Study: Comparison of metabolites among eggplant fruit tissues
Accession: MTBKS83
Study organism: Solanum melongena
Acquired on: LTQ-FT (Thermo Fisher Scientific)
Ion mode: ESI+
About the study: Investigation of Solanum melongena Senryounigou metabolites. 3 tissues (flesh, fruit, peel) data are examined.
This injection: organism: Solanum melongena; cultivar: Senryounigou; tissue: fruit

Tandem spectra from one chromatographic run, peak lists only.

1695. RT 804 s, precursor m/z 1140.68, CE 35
peak_mz | 1053.68 | 1081.66 | 1082.66 | 1083.73 | 1084.77 | 1111.78 | 1121.67 | 1122.73 | 1123.72
Abund | 412 | 9999 | 5829 | 1483 | 533 | 585 | 2854 | 1992 | 793

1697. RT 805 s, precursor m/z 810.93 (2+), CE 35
peak_mz | 308.30 | 665.86 | 666.51 | 680.11 | 681.05 | 722.59 | 727.75 | 728.50 | 736.40 | 737.12 | 787.93 | 788.56 | 793.33 | 994.53 | 995.52 | 1065.61 | 1066.55 | 1164.56 | 1165.56 | 1166.60 | 1221.66 | 1222.58
Abund | 566 | 1312 | 1929 | 8349 | 2055 | 2423 | 1044 | 554 | 9442 | 9999 | 1215 | 2031 | 695 | 754 | 487 | 1354 | 713 | 2749 | 1721 | 541 | 1089 | 1003

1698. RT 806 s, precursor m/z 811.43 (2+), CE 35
peak_mz | 666.10 | 666.93 | 679.84 | 680.47 | 681.29 | 722.64 | 723.42 | 727.81 | 736.37 | 737.10 | 738.13 | 788.12 | 793.21 | 794.25 | 994.53 | 1065.51 | 1066.64 | 1164.64 | 1165.57 | 1166.58 | 1221.57 | 1222.72
Abund | 3120 | 609 | 5102 | 6108 | 1942 | 2834 | 607 | 854 | 9999 | 9584 | 799 | 3093 | 767 | 640 | 1047 | 1482 | 814 | 3266 | 2134 | 660 | 1225 | 850

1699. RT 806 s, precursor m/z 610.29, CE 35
peak_mz | 195.18 | 236.27 | 365.25 | 366.22 | 368.29 | 396.28 | 397.27 | 398.27 | 436.21 | 448.28 | 449.25 | 450.22 | 577.37 | 578.37
Abund | 1444 | 820 | 1349 | 461 | 1120 | 514 | 9999 | 2678 | 1380 | 9828 | 2328 | 448 | 2281 | 668

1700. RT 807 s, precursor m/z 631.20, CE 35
peak_mz | 289.10 | 307.20 | 407.42 | 408.25 | 469.12 | 470.05 | 488.79 | 517.25 | 535.61 | 556.28 | 563.48 | 588.39 | 590.40 | 599.18 | 608.49 | 613.47 | 614.22
Abund | 506 | 4816 | 941 | 530 | 9999 | 616 | 406 | 608 | 601 | 722 | 935 | 479 | 464 | 554 | 412 | 496 | 1010

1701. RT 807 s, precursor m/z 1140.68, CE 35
peak_mz | 1010.81 | 1081.66 | 1082.72 | 1083.60 | 1084.68 | 1121.65 | 1122.77 | 1123.88
Abund | 836 | 9999 | 4768 | 2512 | 687 | 4067 | 2499 | 578

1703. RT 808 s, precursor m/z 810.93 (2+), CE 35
peak_mz | 308.34 | 665.86 | 666.66 | 680.07 | 681.10 | 722.50 | 723.58 | 727.73 | 736.61 | 737.44 | 738.32 | 788.22 | 793.15 | 794.03 | 1065.45 | 1066.49 | 1164.59 | 1165.61 | 1166.56 | 1221.60 | 1222.67
Abund | 442 | 1059 | 1112 | 6240 | 1478 | 1343 | 512 | 652 | 9999 | 1916 | 420 | 1645 | 706 | 755 | 1050 | 680 | 2086 | 1317 | 609 | 805 | 702

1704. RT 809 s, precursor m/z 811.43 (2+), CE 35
peak_mz | 666.08 | 671.52 | 680.06 | 681.06 | 722.65 | 723.65 | 727.78 | 736.65 | 737.60 | 788.16 | 789.25 | 793.67 | 994.40 | 1065.53 | 1066.55 | 1164.65 | 1165.60 | 1166.62 | 1221.55 | 1222.61
Abund | 1588 | 409 | 5605 | 1365 | 1057 | 460 | 472 | 9999 | 1903 | 1767 | 454 | 1107 | 471 | 792 | 562 | 1749 | 1113 | 409 | 918 | 445

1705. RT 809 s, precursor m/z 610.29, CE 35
peak_mz | 195.13 | 236.19 | 365.19 | 366.25 | 368.29 | 395.28 | 397.20 | 398.26 | 399.30 | 436.20 | 448.24 | 449.22 | 577.33 | 578.31 | 592.35
Abund | 1608 | 1115 | 1355 | 485 | 1280 | 437 | 9999 | 2644 | 456 | 1241 | 9911 | 2778 | 2842 | 1157 | 434

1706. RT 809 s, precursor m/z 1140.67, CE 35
peak_mz | 1011.62 | 1053.58 | 1081.61 | 1082.60 | 1083.58 | 1084.56 | 1121.63 | 1122.70 | 1123.80
Abund | 461 | 405 | 9999 | 5986 | 1526 | 652 | 4658 | 3613 | 814

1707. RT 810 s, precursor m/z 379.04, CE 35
peak_mz | 310.00 | 311.08 | 312.02
Abund | 9999 | 1182 | 2817

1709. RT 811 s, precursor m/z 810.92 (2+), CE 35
peak_mz | 308.29 | 665.91 | 666.63 | 680.03 | 680.97 | 722.66 | 727.70 | 736.63 | 737.50 | 788.17 | 793.10 | 1065.52 | 1066.55 | 1164.60 | 1165.59 | 1221.60 | 1222.61
Abund | 402 | 1138 | 815 | 6469 | 1061 | 1930 | 464 | 9999 | 1644 | 1415 | 848 | 958 | 426 | 1806 | 1000 | 762 | 702
